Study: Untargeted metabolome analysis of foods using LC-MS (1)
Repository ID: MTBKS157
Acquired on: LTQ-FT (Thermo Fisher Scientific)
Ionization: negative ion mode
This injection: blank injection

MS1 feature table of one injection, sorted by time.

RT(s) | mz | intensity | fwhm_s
3135 | 502.215 | 5.4e2 | 14
3137 | 460.364 | 6.3e2 | 49
3140 | 1365.978 | 1.2e3 | 1042
3142 | 552.439 | 1.1e3 | 23
3142 | 424.957 | 8.6e2 | 11
3144 | 1381.056 | 9.4e2 | 21
3144 | 1104.854 | 6.2e2 | 17
3146 | 690.522 | 1.8e3 | 31
3149 | 613.800 | 1.7e3 | 18
3149 | 424.947 | 6.7e2 | 11
3173 | 920.724 | 7.4e2 | 58
3173 | 480.173 | 6.0e2 | 1233
3179 | 233.121 | 1.3e3 | 108
3182 | 613.836 | 1.5e3 | 12
3182 | 552.451 | 1.0e3 | 34
3182 | 394.611 | 8.0e2 | 79
3182 | 502.232 | 6.0e2 | 19
3182 | 460.380 | 6.0e2 | 51
3191 | 690.555 | 1.9e3 | 131
3191 | 613.827 | 1.8e3 | 68
3191 | 789.200 | 1.4e3 | 84
3191 | 552.443 | 1.4e3 | 80
3191 | 394.605 | 1.0e3 | 36
3191 | 424.960 | 9.8e2 | 19
3191 | 460.373 | 8.0e2 | 68
3194 | 233.122 | 1.8e3 | 16
3194 | 502.222 | 7.8e2 | 83
3194 | 289.148 | 6.1e2 | 57
3198 | 1348.940 | 8.0e2 | 15
3200 | 789.189 | 1.4e3 | 56
3200 | 394.600 | 1.1e3 | 50
3200 | 460.365 | 6.4e2 | 10
3205 | 690.526 | 1.6e3 | 23
3205 | 613.803 | 1.6e3 | 30
3205 | 394.587 | 6.2e2 | 36
3211 | 215.110 | 7.1e2 | 34
3211 | 1282.974 | 5.2e2 | 54
3214 | 552.435 | 1.2e3 | 36
3214 | 424.954 | 1.0e3 | 28
3214 | 460.364 | 6.6e2 | 39
3217 | 215.111 | 7.2e2 | 24
3217 | 519.589 | 5.7e2 | 839
3224 | 424.944 | 1.1e3 | 37
3224 | 920.702 | 7.5e2 | 17
3224 | 1104.831 | 6.2e2 | 36
3228 | 261.153 | 7.3e2 | 61
3230 | 552.427 | 1.3e3 | 20
3230 | 564.722 | 6.1e2 | 691
3233 | 394.590 | 1.0e3 | 21
3233 | 502.207 | 6.6e2 | 30
3238 | 460.353 | 7.3e2 | 21
3241 | 502.226 | 5.9e2 | 43
3250 | 394.610 | 7.4e2 | 40
3253 | 1381.078 | 9.3e2 | 22
3261 | 789.183 | 8.9e2 | 16
3261 | 920.721 | 7.8e2 | 24
3261 | 552.434 | 7.7e2 | 14
3269 | 394.607 | 9.8e2 | 73
3272 | 690.570 | 1.6e3 | 18
3272 | 613.844 | 1.6e3 | 27
3272 | 552.458 | 9.5e2 | 32
3272 | 394.615 | 7.3e2 | 53
3272 | 502.235 | 6.2e2 | 32
3272 | 460.384 | 5.9e2 | 40
3278 | 424.970 | 8.4e2 | 32
3281 | 613.835 | 1.8e3 | 48
3281 | 789.206 | 1.3e3 | 55
3281 | 1381.080 | 9.1e2 | 21
3281 | 406.902 | 8.8e2 | 90
3281 | 1104.876 | 7.0e2 | 53
3284 | 552.450 | 1.2e3 | 60
3284 | 424.963 | 9.8e2 | 34
3284 | 460.374 | 8.3e2 | 26
3288 | 690.533 | 1.6e3 | 23
3288 | 394.596 | 1.0e3 | 46
3290 | 291.163 | 1.6e3 | 26
3290 | 552.432 | 1.2e3 | 39
3293 | 613.849 | 1.4e3 | 14
3293 | 552.467 | 9.4e2 | 11
3296 | 1381.055 | 9.2e2 | 17
3301 | 789.190 | 1.2e3 | 57
3304 | 613.820 | 1.8e3 | 26
3304 | 424.954 | 1.0e3 | 54
3310 | 613.808 | 1.8e3 | 39
3310 | 502.214 | 7.1e2 | 48
3314 | 261.153 | 7.2e2 | 19
3321 | 613.839 | 1.4e3 | 25
3321 | 690.568 | 1.3e3 | 23
3321 | 789.208 | 1.2e3 | 13
3321 | 1110.044 | 5.3e2 | 37
3323 | 289.148 | 9.6e2 | 39
3323 | 1348.938 | 8.2e2 | 72
3323 | 613.782 | 6.3e2 | 44
3327 | 519.590 | 7.2e2 | 171
3330 | 299.027 | 1.0e3 | 18
3330 | 394.599 | 1.0e3 | 51
3330 | 502.215 | 6.0e2 | 20
3333 | 502.203 | 6.9e2 | 48
3335 | 690.521 | 1.9e3 | 37
3335 | 613.796 | 1.8e3 | 27
